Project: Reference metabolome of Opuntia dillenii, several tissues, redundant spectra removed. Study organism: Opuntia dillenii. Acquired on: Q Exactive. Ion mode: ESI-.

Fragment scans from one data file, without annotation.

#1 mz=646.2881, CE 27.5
82.028 <16>
119.049 <14>
128.034 <43>
155.082 <40>
180.066 <41>
222.088 <25>
240.135 <16>
266.119 <15>
535.256 <18>
646.287 <100>

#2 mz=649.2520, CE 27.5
59.013 <15>
201.103 <15>
213.103 <9>
229.098 <18>
301.120 <19>
319.130 <100>
320.133 <11>
587.251 <18>
605.262 <87>
606.265 <17>

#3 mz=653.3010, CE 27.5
78.958 <100>
149.000 <6>
205.159 <2>
285.126 <3>
355.168 <3>
385.179 <1>
447.134 <6>
653.301 <50>

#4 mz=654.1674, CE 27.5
59.013 <2>
61.987 <100>
71.012 <2>
155.081 <2>
187.051 <1>
394.212 <2>
618.294 <1>

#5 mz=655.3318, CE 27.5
59.013 <100>
61.987 <5>
97.028 <5>
141.016 <62>
275.061 <4>
277.219 <4>
339.003 <4>
535.280 <5>
564.823 <4>
621.356 <4>

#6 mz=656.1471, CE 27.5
61.987 <21>
119.049 <23>
163.039 <19>
227.034 <18>
255.030 <36>
284.033 <54>
285.040 <66>
314.042 <8>
593.151 <100>
594.154 <19>

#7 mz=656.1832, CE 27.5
59.012 <2>
61.987 <100>
71.013 <1>

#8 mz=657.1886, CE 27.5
71.013 <2>
96.959 <2>
108.020 <44>
109.029 <12>
113.023 <2>
152.011 <39>
153.019 <15>
165.019 <2>
315.072 <100>
316.075 <9>

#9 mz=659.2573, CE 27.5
59.013 <12>
71.013 <9>
108.021 <50>
109.029 <24>
152.011 <48>
153.019 <16>
253.134 <8>
361.186 <12>
615.245 <30>
659.256 <100>

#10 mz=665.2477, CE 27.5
150.055 <7>
189.043 <15>
229.098 <12>
230.119 <8>
257.093 <6>
273.125 <15>
317.115 <13>
329.115 <22>
335.125 <100>
336.127 <11>

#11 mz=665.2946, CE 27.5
59.012 <1>
61.987 <100>
602.298 <2>

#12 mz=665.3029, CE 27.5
59.012 <96>
71.012 <69>
85.028 <26>
89.023 <29>
101.023 <36>
113.023 <33>
561.291 <100>
579.302 <75>
621.311 <16>
633.246 <20>

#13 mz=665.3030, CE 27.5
59.012 <94>
71.013 <69>
85.028 <22>
89.023 <29>
101.023 <36>
113.023 <32>
561.291 <100>
562.294 <20>
579.302 <84>
633.246 <20>

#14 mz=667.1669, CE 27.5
59.013 <100>
61.987 <8>
64.080 <3>
101.968 <3>
153.826 <3>
240.980 <3>
645.167 <2>
657.114 <2>

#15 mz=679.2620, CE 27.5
122.060 <9>
136.076 <8>
150.055 <8>
229.098 <13>
230.120 <7>
257.093 <7>
273.124 <17>
317.114 <17>
335.125 <100>
336.128 <9>

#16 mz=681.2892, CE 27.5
59.013 <2>
61.987 <100>
71.013 <1>
618.295 <2>

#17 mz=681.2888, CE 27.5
61.987 <100>
155.082 <1>
482.241 <4>
600.283 <1>
618.294 <1>

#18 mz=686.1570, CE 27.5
61.987 <54>
243.030 <14>
255.030 <8>
271.024 <26>
299.020 <32>
300.027 <29>
314.043 <43>
315.051 <84>
623.161 <100>
624.166 <15>

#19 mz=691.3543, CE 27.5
59.012 <16>
71.013 <12>
89.023 <10>
101.023 <10>
195.138 <7>
223.133 <5>
293.212 <100>
294.215 <10>
397.135 <21>
415.145 <23>

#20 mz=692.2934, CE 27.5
59.012 <1>
60.992 <16>
61.987 <1>
69.938 <2>
88.003 <1>
88.987 <100>
89.990 <1>
155.081 <1>
602.298 <3>
603.301 <1>

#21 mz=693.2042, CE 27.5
134.036 <48>
137.023 <9>
149.060 <18>
160.016 <32>
175.039 <37>
178.026 <32>
193.050 <100>
337.093 <31>
531.151 <72>
532.154 <12>

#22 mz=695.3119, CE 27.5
59.013 <100>
78.958 <12>
279.236 <3>
441.894 <3>
549.828 <3>
695.311 <56>

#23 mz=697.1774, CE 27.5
59.013 <100>
60.016 <1>
121.028 <2>
209.045 <1>

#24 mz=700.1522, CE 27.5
59.013 <7>
60.016 <1>
61.987 <100>
78.958 <1>

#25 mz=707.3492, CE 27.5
59.012 <28>
71.012 <19>
89.023 <16>
101.023 <19>
291.197 <27>
309.207 <100>
310.210 <12>
397.134 <17>
415.146 <20>
707.346 <21>

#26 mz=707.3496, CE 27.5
59.013 <19>
71.013 <17>
89.023 <17>
101.023 <12>
291.197 <29>
309.207 <100>
310.211 <9>
397.135 <22>
415.145 <19>
707.350 <14>

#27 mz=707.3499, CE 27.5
59.013 <19>
71.013 <12>
89.023 <12>
101.023 <11>
247.206 <7>
291.197 <62>
309.207 <100>
310.210 <7>
397.135 <20>
415.146 <21>

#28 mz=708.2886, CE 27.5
59.013 <2>
60.992 <19>
61.987 <2>
88.987 <100>
89.023 <1>
89.990 <1>
155.082 <2>
482.242 <2>
600.286 <2>
618.292 <2>

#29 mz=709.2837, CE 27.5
61.987 <92>
82.029 <7>
128.034 <20>
155.082 <23>
179.082 <7>
180.066 <24>
222.088 <11>
266.119 <10>
646.288 <100>
647.292 <21>

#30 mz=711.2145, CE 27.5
59.012 <100>
71.012 <12>
73.028 <4>
85.028 <7>
89.023 <3>
101.023 <10>
113.023 <5>
161.045 <4>
269.103 <10>
311.112 <3>
